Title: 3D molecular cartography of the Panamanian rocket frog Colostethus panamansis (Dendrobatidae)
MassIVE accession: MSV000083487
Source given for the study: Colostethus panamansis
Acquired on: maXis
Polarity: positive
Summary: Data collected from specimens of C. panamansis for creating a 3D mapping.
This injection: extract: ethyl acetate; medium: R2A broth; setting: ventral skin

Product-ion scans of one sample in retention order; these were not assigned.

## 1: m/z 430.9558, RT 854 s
m/z,I(rel)
429.3477,0.047
413.2684,0.061
410.3346,0.061
311.3388,0.079
299.2077,0.061
298.2062,0.052
266.2584,0.065
238.0825,0.040
226.9816,0.519
209.0801,0.046
158.9856,1.000
126.1045,0.045

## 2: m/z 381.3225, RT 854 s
m/z,I(rel)
337.2740,0.189
336.2720,1.000
322.2550,0.085
292.2106,0.137
291.2086,0.815
280.2093,0.041
279.2093,0.208
263.2090,0.074
263.1773,0.055
236.1587,0.147
235.1500,0.052
234.1432,0.370
225.1899,0.166
206.1433,0.115
180.1256,0.107
178.1479,0.042
178.1093,0.067
157.1553,0.054
126.1072,0.141
112.0895,0.115

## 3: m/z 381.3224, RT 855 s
m/z,I(rel)
337.2786,0.183
336.2738,0.869
322.2570,0.052
320.2373,0.058
293.2263,0.043
292.2137,0.173
291.2100,1.000
279.2099,0.164
265.1918,0.060
263.1749,0.082
236.1585,0.189
235.1752,0.053
235.1464,0.068
234.1434,0.499
225.1914,0.160
206.1450,0.097
206.1093,0.043
182.1411,0.055
180.1262,0.177
178.1463,0.053
178.1084,0.082
157.1550,0.055
126.1079,0.213
112.0890,0.113

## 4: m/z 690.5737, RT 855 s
m/z,I(rel)
551.5704,0.105
550.5637,0.417
549.5612,1.000
311.3001,0.047
239.2694,0.058
237.2512,0.069
226.9826,0.041
216.9546,0.043
95.0984,0.042

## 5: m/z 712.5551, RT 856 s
m/z,I(rel)
671.5441,0.045
670.5398,0.131
669.5350,0.308
590.5718,0.042
589.5581,0.061
576.5822,0.075
575.5790,1.000
573.5538,0.124
572.5475,0.356
571.5443,0.591
550.5743,0.278
549.5657,0.591
431.2628,0.041
415.2808,0.046
413.2605,0.086
339.3301,0.044
311.2976,0.064
300.0297,0.041
280.3036,0.058
237.2615,0.069
219.2329,0.056
182.0490,0.058
164.0297,0.940
163.1709,0.044
146.0163,0.074
138.9936,0.041
137.1484,0.041
120.9822,0.485
111.1303,0.042
109.1143,0.042

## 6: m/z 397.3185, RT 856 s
m/z,I(rel)
346.0389,0.050
337.2719,0.409
336.3634,0.058
336.3338,0.053
336.2747,1.000
322.1823,0.049
295.2060,0.052
292.2130,0.200
291.2101,0.486
282.0584,0.050
279.2148,0.082
265.1876,0.055
264.2107,0.058
242.1847,0.060
234.1439,0.282
233.1402,0.069
228.2353,0.051
226.2012,0.050
225.1942,0.102
214.1489,0.065
212.1796,0.053
204.1064,0.068
198.1666,0.060
194.1031,0.131
193.1516,0.060
190.1540,0.055
186.0330,0.059
179.1160,0.072
175.9383,0.060
160.1398,0.049
138.0734,0.097
137.0936,0.073
130.1029,0.053
126.1082,0.075
124.0692,0.058
112.0897,0.087

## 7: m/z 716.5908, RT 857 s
m/z,I(rel)
577.5887,0.118
576.5849,0.433
575.5822,1.000
572.5533,0.057
550.5647,0.049
339.3404,0.043
265.2908,0.047
237.2539,0.090
219.2391,0.053
164.0305,0.078
135.1349,0.053
121.1189,0.046
97.1177,0.045
95.0996,0.041

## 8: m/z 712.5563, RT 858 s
m/z,I(rel)
670.5356,0.085
669.5398,0.172
589.5753,0.043
575.5797,1.000
572.5515,0.209
571.5430,0.275
550.5595,0.146
549.5598,0.327
413.2613,0.047
339.3350,0.045
280.2995,0.085
265.2899,0.100
240.2718,0.044
237.2581,0.084
164.0293,0.348
135.1345,0.041
120.9814,0.280
97.1103,0.043

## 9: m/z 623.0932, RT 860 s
m/z,I(rel)
559.1036,0.046
558.0939,0.304
541.0847,0.134
540.0802,1.000
479.0570,0.061
478.0575,0.353
476.0617,0.225
458.0455,0.092
456.0530,0.300
416.0308,0.178
414.0372,0.242
396.0203,0.077
394.0258,0.230
374.0160,0.053
372.0195,0.044
354.0025,0.046
352.0040,0.087
333.9942,0.066
331.9984,0.113
330.0063,0.063
311.9910,0.046
309.9960,0.064
291.9821,0.049
290.9665,0.057
289.9857,0.059
269.9691,0.056
247.9659,0.043
126.0118,0.060

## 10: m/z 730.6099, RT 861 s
m/z,I(rel)
688.4017,0.042
592.5945,0.066
591.6096,0.586
590.6078,0.368
589.6042,1.000
586.5644,0.058
543.2369,0.040
486.3083,0.043
403.3242,0.053
388.0627,0.048
373.0306,0.045
360.0483,0.042
347.2236,0.056
341.1680,0.040
339.3436,0.067
331.2031,0.047
325.3186,0.076
325.2818,0.046
309.2097,0.046
304.0403,0.044
295.3291,0.056
282.3231,0.052
265.2901,0.067
209.0563,0.042
180.1080,0.043
180.0069,0.041
168.0043,0.081
164.0336,0.052
157.1816,0.042
149.1547,0.049
138.1562,0.046
137.1496,0.055
120.9832,0.098
111.1307,0.061
111.0959,0.045
96.9393,0.041

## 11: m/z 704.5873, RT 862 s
m/z,I(rel)
680.9203,0.044
661.3857,0.040
587.7348,0.042
565.5983,0.054
564.6722,0.042
564.5913,0.462
563.5810,1.000
562.5640,0.117
561.5696,0.265
561.2194,0.047
555.3160,0.042
543.4352,0.043
489.7615,0.054
356.1846,0.051
339.1716,0.057
329.2279,0.046
325.3203,0.094
294.3244,0.045
280.3195,0.061
251.2828,0.046
240.2758,0.054
239.2689,0.159
237.2759,0.064
233.2604,0.088
153.0914,0.061
137.1552,0.047
135.1336,0.070
109.1161,0.056
95.0980,0.046

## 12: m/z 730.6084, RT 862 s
m/z,I(rel)
728.3959,0.065
702.5284,0.074
592.6133,0.239
591.6198,0.916
590.6042,0.506
589.6729,0.109
589.6013,1.000
467.0706,0.086
464.3454,0.065
460.1504,0.108
449.1588,0.075
416.1999,0.067
368.1366,0.066
353.3500,0.128
340.2146,0.070
323.1664,0.070
311.1736,0.079
308.3360,0.156
287.1824,0.066
265.2975,0.100
263.1713,0.068
247.2885,0.073
239.2706,0.065
237.1102,0.076
211.1902,0.074
209.1965,0.078
187.0924,0.065
181.1012,0.068
166.1126,0.065
135.1390,0.137
122.1155,0.072
121.1144,0.079
120.9833,0.118
111.1360,0.079
109.1182,0.161
95.1037,0.080

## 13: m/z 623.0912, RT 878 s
m/z,I(rel)
559.1111,0.041
558.1047,0.295
541.0974,0.107
540.0931,1.000
479.0689,0.049
478.0652,0.351
477.0695,0.044
476.0713,0.242
458.0583,0.059
456.0601,0.228
416.0396,0.141
414.0415,0.163
396.0267,0.050
394.0339,0.275
374.0245,0.052
354.9921,0.045
354.0122,0.058
352.0182,0.084
332.0071,0.101
291.9851,0.052
290.9744,0.048
289.9895,0.058
287.9950,0.049
269.9798,0.048
247.9729,0.048
205.0043,0.045

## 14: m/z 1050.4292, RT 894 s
m/z,I(rel)
999.8005,0.085
965.3676,0.133
937.7697,0.084
903.0024,0.083
821.2531,0.081
818.2606,0.098
804.3074,0.144
803.2971,0.175
760.6407,0.088
748.0707,0.099
688.2199,0.085
668.5142,0.082
649.2696,0.092
642.2730,0.093
642.2412,0.095
642.2134,0.088
641.2302,0.292
622.0851,0.112
594.1025,0.081
487.2654,0.082
487.2151,0.155
483.1894,0.113
479.1620,0.235
465.1710,0.119
444.1295,0.136
443.1438,0.300
402.1602,0.168
396.2563,0.086
326.1490,0.094
325.1477,1.000
317.0961,0.407
299.0813,0.119
235.1208,0.081
215.1256,0.088
163.0773,0.445
145.0603,0.317

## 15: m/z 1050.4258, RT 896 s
m/z,I(rel)
1032.2211,0.071
909.6682,0.069
900.0248,0.071
882.2952,0.069
874.8914,0.084
831.0532,0.075
803.2844,0.123
769.2000,0.073
749.2625,0.080
691.6786,0.100
644.5826,0.078
643.2195,0.101
642.2326,0.072
641.2247,0.228
543.7766,0.076
506.1911,0.072
489.2148,0.075
487.2198,0.228
483.1793,0.088
479.1693,0.447
444.1475,0.090
443.1302,0.084
407.1144,0.069
402.1548,0.075
335.1030,0.094
326.1506,0.210
325.1476,1.000
318.0949,0.070
317.0941,0.356
300.0844,0.070
299.0822,0.305
173.0110,0.074
164.0768,0.110
163.0784,0.140
146.0677,0.102
145.0609,0.559

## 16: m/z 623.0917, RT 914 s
m/z,I(rel)
623.0908,1.000
558.0706,0.294
541.0580,0.128
540.0575,0.881
478.0351,0.363
476.0411,0.216
458.0263,0.064
456.0289,0.166
416.0123,0.127
414.0170,0.154
396.0042,0.051
394.0075,0.204
373.9973,0.036
353.9893,0.052
351.9942,0.080
349.9984,0.038
333.9809,0.037
331.9878,0.112
329.9914,0.043
290.9559,0.048
289.9709,0.057
269.9637,0.045

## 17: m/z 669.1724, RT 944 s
m/z,I(rel)
638.2789,0.066
622.0859,1.000
582.0795,0.066
548.3192,0.093
530.2685,0.081
479.0419,0.101
471.1183,0.120
453.0284,0.088
450.1012,0.077
425.6609,0.103
413.7118,0.095
389.0903,0.072
377.9426,0.072
369.1807,0.077
369.0392,0.081
322.8456,0.074
314.1404,0.081
310.1317,0.099
255.1635,0.066
250.1249,0.072
229.1786,0.100
229.0702,0.093
226.0972,0.108
223.1342,0.079
201.1447,0.095
199.0835,0.072
194.0853,0.091
178.0138,0.091
163.0821,0.102
152.0700,0.067
152.0472,0.066
130.0772,0.077
128.1031,0.093
127.0972,0.089
122.1612,0.073
112.0571,0.101

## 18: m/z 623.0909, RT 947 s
m/z,I(rel)
623.0905,0.948
558.0691,0.314
541.0601,0.143
540.0576,1.000
479.0322,0.050
478.0346,0.404
476.0393,0.254
458.0260,0.073
456.0302,0.199
416.0128,0.131
414.0163,0.149
396.0060,0.054
394.0092,0.208
373.9988,0.062
353.9923,0.050
351.9932,0.075
333.9811,0.041
331.9846,0.127
311.9775,0.046
291.9653,0.045
290.9559,0.055
289.9707,0.076
287.9760,0.048

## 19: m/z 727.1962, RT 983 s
m/z,I(rel)
683.2567,0.041
622.0835,0.044
479.2642,0.058
365.1054,0.041
364.1016,0.275
153.0760,0.186
152.0711,1.000
138.0694,0.044
104.0833,0.047

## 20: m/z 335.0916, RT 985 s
m/z,I(rel)
305.1190,0.086
290.1453,0.062
289.1049,0.054
248.0056,0.127
227.0556,0.055
226.1142,0.064
201.0434,0.103
197.1192,0.065
191.0655,0.065
166.0696,0.065
157.1101,0.059
153.0609,0.110
152.0681,1.000
152.0114,0.093
147.0423,0.072
136.0741,0.092
112.0606,0.709
109.0619,0.084

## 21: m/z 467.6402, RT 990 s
m/z,I(rel)
459.9633,0.058
452.1610,0.081
420.1293,0.056
369.1205,0.058
369.0679,0.088
362.0058,0.056
351.0578,0.054
349.0865,0.064
320.0808,0.096
309.0695,0.070
308.0140,0.065
298.9662,0.081
279.0817,0.063
271.1046,0.088
269.9917,0.056
255.1173,0.077
254.1104,0.542
254.0515,0.061
237.1019,0.072
236.0993,0.184
232.2228,0.070
227.1586,0.057
220.0639,0.117
213.0387,0.055
208.0952,0.149
195.1287,0.054
190.1070,0.059
178.0892,0.171
164.0778,0.083
153.0738,0.159
152.0705,1.000
136.0621,0.064
136.0445,0.080
125.1017,0.091
113.0659,0.083
112.0646,0.259

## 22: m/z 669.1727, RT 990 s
m/z,I(rel)
646.2677,0.077
640.5466,0.064
623.0957,0.208
622.4049,0.075
622.0880,1.000
609.1625,0.068
605.3215,0.097
600.1058,0.065
595.2400,0.061
540.0540,0.059
518.1094,0.123
502.9711,0.060
496.0001,0.068
485.6793,0.058
474.0852,0.093
457.0365,0.061
451.2567,0.068
420.1183,0.143
386.0926,0.074
385.9726,0.102
364.1153,0.060
357.0642,0.080
356.9447,0.061
334.1127,0.069
318.1801,0.069
276.0582,0.071
262.1400,0.091
254.1147,0.083
248.0909,0.074
198.1389,0.059
172.0838,0.059
152.0693,0.266
143.1258,0.075
113.0627,0.143
112.0606,0.628
97.0354,0.082

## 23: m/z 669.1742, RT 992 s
m/z,I(rel)
623.1877,0.065
623.0918,0.264
622.0869,1.000
621.3566,0.057
585.8113,0.066
553.3449,0.069
541.0532,0.058
539.0465,0.060
518.1017,0.089
500.0959,0.060
472.9550,0.078
468.7204,0.058
462.0200,0.068
451.1040,0.064
438.1482,0.057
420.1270,0.112
382.1282,0.068
364.1041,0.093
358.1278,0.074
324.0864,0.092
322.1645,0.073
311.9675,0.073
306.0799,0.120
269.0511,0.056
254.0274,0.057
240.1919,0.057
227.1216,0.068
217.0864,0.060
189.9743,0.056
171.0933,0.124
162.0808,0.062
158.1093,0.086
153.0708,0.065
152.0729,0.438
112.0624,0.688
111.9655,0.073

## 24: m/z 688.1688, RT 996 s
m/z,I(rel)
648.7354,0.042
630.2100,0.043
622.0995,0.057
607.2703,0.043
511.9775,0.049
504.1945,0.062
496.0468,0.042
483.1667,0.042
477.2125,0.058
476.2048,0.067
468.9674,0.043
455.9350,0.044
453.9343,0.052
453.2063,0.057
443.1093,0.063
430.1445,0.074
429.0369,0.077
364.0928,0.229
363.0268,0.045
361.6663,0.052
354.1420,0.046
320.1763,0.047
314.1381,0.181
300.0922,0.046
296.1363,0.075
280.0576,0.052
278.1236,0.062
257.1126,0.069
257.0081,0.055
235.0119,0.062
215.1566,0.057
153.0518,0.073
152.0699,1.000
134.0582,0.053
110.0856,0.077
96.0613,0.041

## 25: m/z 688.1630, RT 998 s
m/z,I(rel)
660.3249,0.045
622.0721,0.044
491.5841,0.048
476.2043,0.044
421.2136,0.042
387.0650,0.050
369.9308,0.042
364.1020,0.449
361.7328,0.043
314.1365,0.103
296.1478,0.055
279.1203,0.050
276.0902,0.042
240.1237,0.041
216.0469,0.051
197.1489,0.047
194.0828,0.087
192.0715,0.042
152.0705,1.000

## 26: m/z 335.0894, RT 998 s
m/z,I(rel)
315.8797,0.052
301.0048,0.048
289.0631,0.064
288.8744,0.052
272.9285,0.070
257.1719,0.048
248.9350,0.052
235.8955,0.083
233.0967,0.066
216.9270,0.063
216.9021,0.063
204.0143,0.058
179.0961,0.082
178.0994,0.063
177.0087,0.102
168.8795,0.049
153.0533,0.110
152.0711,1.000
149.0719,0.062
135.0397,0.112
128.0665,0.047
113.1166,0.080
113.0562,0.057
112.0612,0.309

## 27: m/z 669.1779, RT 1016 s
m/z,I(rel)
623.0839,0.076
622.0859,1.000
556.0978,0.045
420.1249,0.068
394.0004,0.040
347.0568,0.201
291.1332,0.044
226.1966,0.042
226.1065,0.067
176.1423,0.048
167.0753,0.041
153.0502,0.040
152.0698,0.201
125.9986,0.043
112.0597,0.282
98.0464,0.062

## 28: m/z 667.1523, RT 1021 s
m/z,I(rel)
649.0563,0.058
636.0099,0.055
623.0923,0.139
622.0893,1.000
569.9142,0.046
558.0719,0.043
540.0615,0.050
537.1958,0.048
533.0885,0.048
524.9986,0.044
484.2751,0.047
472.8925,0.045
456.0795,0.049
420.1215,0.063
417.9982,0.060
394.0114,0.081
382.2323,0.043
347.0695,0.128
331.9829,0.054
325.0688,0.109
317.0452,0.045
315.0468,0.044
306.0726,0.075
279.0456,0.046
268.0443,0.043
259.1140,0.042
229.1428,0.040
177.0256,0.047
154.0573,0.048
152.0704,0.177
147.1266,0.048
144.0912,0.043
129.1087,0.042
120.9705,0.050
112.0627,0.163
97.0391,0.098

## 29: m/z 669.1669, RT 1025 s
m/z,I(rel)
624.0947,0.123
623.0909,0.142
622.5661,0.052
622.0850,1.000
588.3098,0.047
576.9175,0.053
566.2173,0.041
558.0898,0.049
541.0534,0.074
524.0680,0.043
493.0916,0.041
474.1256,0.055
474.0801,0.043
467.1342,0.048
456.0235,0.041
445.0201,0.041
444.4279,0.052
420.1216,0.073
354.9678,0.054
347.1357,0.047
347.0587,0.206
344.0158,0.042
332.0034,0.048
324.0792,0.044
284.0303,0.042
253.0216,0.042
234.9991,0.041
226.1049,0.048
213.0292,0.048
205.0819,0.056
194.0856,0.044
174.0608,0.047
152.0703,0.507
113.0603,0.050
112.0597,0.153
97.0380,0.074

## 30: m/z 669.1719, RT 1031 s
m/z,I(rel)
635.8802,0.044
624.1035,0.075
623.0934,0.231
622.0872,1.000
602.0787,0.066
590.7681,0.045
558.0827,0.068
540.0823,0.041
519.9756,0.044
518.1003,0.049
440.8446,0.044
401.0475,0.047
395.1088,0.043
393.8806,0.042
347.0479,0.100
345.0119,0.062
290.9757,0.050
289.9806,0.047
235.0198,0.046
213.0338,0.040
196.9650,0.047
152.0709,0.191
120.9838,0.054
112.0611,0.179
109.0574,0.056
97.0353,0.051

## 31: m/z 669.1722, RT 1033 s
m/z,I(rel)
650.1026,0.057
623.0773,0.081
622.0797,1.000
602.0572,0.043
558.0670,0.060
540.0513,0.107
526.0474,0.046
521.5450,0.051
476.8980,0.043
476.0293,0.082
459.9033,0.046
456.0815,0.048
420.1218,0.159
408.9010,0.069
350.0937,0.055
347.0671,0.048
324.0817,0.067
270.9369,0.061
266.0063,0.053
263.0707,0.044
246.9531,0.056
187.0232,0.045
153.0497,0.050
152.0705,0.371
112.0590,0.247

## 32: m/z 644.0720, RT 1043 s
m/z,I(rel)
644.0815,1.000
631.8185,0.058
602.0746,0.064
547.2334,0.076
520.0496,0.059
474.9560,0.055
469.8307,0.053
468.8401,0.059
455.1046,0.076
437.9723,0.070
413.0148,0.059
384.8235,0.067
348.1579,0.059
335.0852,0.106
212.9403,0.061
174.0579,0.056
152.0712,0.085

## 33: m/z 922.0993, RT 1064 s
m/z,I(rel)
922.1026,1.000
808.5929,0.048
801.1162,0.048
787.6454,0.044
719.6600,0.046
650.0668,0.066
644.0706,0.070
622.0967,0.113
618.4810,0.067
615.9061,0.057
613.7820,0.045
575.4478,0.074
421.4378,0.047
347.0673,0.044
315.9930,0.051
296.9804,0.049

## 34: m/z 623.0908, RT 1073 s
m/z,I(rel)
623.0904,1.000
559.0718,0.040
558.0679,0.321
541.0613,0.114
540.0563,0.905
479.0415,0.038
478.0345,0.347
476.0383,0.216
458.0249,0.042
456.0308,0.163
416.0114,0.117
414.0161,0.123
394.0081,0.206
373.9999,0.052
353.9896,0.044
351.9937,0.108
333.9832,0.043
331.9856,0.109
329.9878,0.038
311.9760,0.041
289.9709,0.063
269.9612,0.041

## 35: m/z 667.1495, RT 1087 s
m/z,I(rel)
623.0891,0.102
622.0850,1.000
540.0586,0.106

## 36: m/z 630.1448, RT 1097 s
m/z,I(rel)
572.6592,0.043
532.1581,0.159
477.7818,0.045
457.2805,0.042
421.1165,0.059
411.0648,0.055
386.1781,0.041
359.1194,0.041
346.0293,0.041
320.7005,0.043
306.0805,0.228
286.1863,0.056
242.1387,0.046
227.0877,0.053
226.1529,0.043
226.1043,0.052
217.1016,0.059
181.1158,0.043
177.0110,0.107
171.0877,0.050
154.0734,0.060
152.0633,0.058
147.1260,0.054
136.0856,0.078
129.1082,0.065
128.0814,0.045
115.0972,0.044
113.0657,0.041
112.0612,1.000
110.0813,0.049
97.0361,0.070

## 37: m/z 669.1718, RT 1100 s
m/z,I(rel)
626.3221,0.117
626.2625,0.098
623.0926,0.260
622.0870,1.000
573.6229,0.105
555.2003,0.099
540.0510,0.188
439.2172,0.106
436.1853,0.103
421.1253,0.110
420.1179,0.344
415.2013,0.138
393.2124,0.100
361.1317,0.098
324.0893,0.169
314.1573,0.099
306.0804,0.170
269.1445,0.112
227.1356,0.102
217.1010,0.109
213.0342,0.182
211.1348,0.103
202.1413,0.108
197.1452,0.108
183.1718,0.099
177.0090,0.282
173.1044,0.108
171.0916,0.145
156.0857,0.157
153.0747,0.246
152.0708,0.237
147.0902,0.224
136.0706,0.129
120.0922,0.154
114.1343,0.098
112.0609,0.916

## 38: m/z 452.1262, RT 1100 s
m/z,I(rel)
407.1942,0.062
403.0963,0.056
304.1742,0.053
288.1562,0.068
257.1226,0.055
248.0831,0.051
241.0915,0.177
240.0933,1.000
231.0936,0.067
227.0971,0.060
223.0820,0.077
222.0827,0.144
215.1516,0.063
207.1228,0.057
204.0694,0.236
194.0866,0.601
193.1096,0.054
192.0694,0.092
188.1091,0.053
183.1310,0.052
181.1560,0.077
180.0506,0.054
179.1344,0.091
177.0746,0.086
176.0734,0.542
162.9820,0.051
158.1098,0.061
153.0725,0.094
152.0709,0.217
147.0954,0.069
144.1215,0.062
136.0737,0.291
115.0441,0.051
112.0588,0.055
102.0650,0.067
101.0345,0.064

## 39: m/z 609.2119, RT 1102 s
m/z,I(rel)
609.2035,0.250
565.1942,0.134
564.2037,0.125
563.1956,0.562
561.2010,0.144
547.1891,0.066
546.1932,0.313
545.1854,1.000
543.1907,0.068
537.2675,0.076
529.1694,0.126
528.1812,0.215
527.1755,0.577
526.1797,0.072
519.1841,0.070
518.1854,0.085
517.1896,0.342
516.2083,0.071
500.1762,0.080
499.1769,0.333
491.2085,0.065
455.2121,0.065
447.1922,0.068
407.1829,0.104
404.1888,0.072
376.1017,0.075
375.1635,0.076
368.2214,0.064
364.1082,0.096
348.1651,0.078
294.1668,0.073
245.0796,0.065
221.0567,0.067
180.0926,0.066
122.0702,0.067
102.0567,0.067

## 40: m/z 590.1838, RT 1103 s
m/z,I(rel)
588.3221,0.087
450.2614,0.072
441.0323,0.070
403.0918,0.128
389.1367,0.071
383.1349,0.109
380.2343,0.070
363.1718,0.079
360.2649,0.077
344.1805,0.109
327.1155,0.081
324.1104,0.080
307.9953,0.075
296.0861,0.080
291.1442,0.077
288.1358,0.084
285.1610,0.076
247.1463,0.072
244.1080,0.104
242.1049,0.096
229.1554,0.080
227.1290,0.080
227.0883,0.153
211.1239,0.086
209.0735,0.156
208.1291,0.084
191.0624,0.243
189.1084,0.083
153.0701,0.093
152.0708,1.000
151.0508,0.073
139.8741,0.108
126.0676,0.084
125.0736,0.079
120.0723,0.107
102.0668,0.125
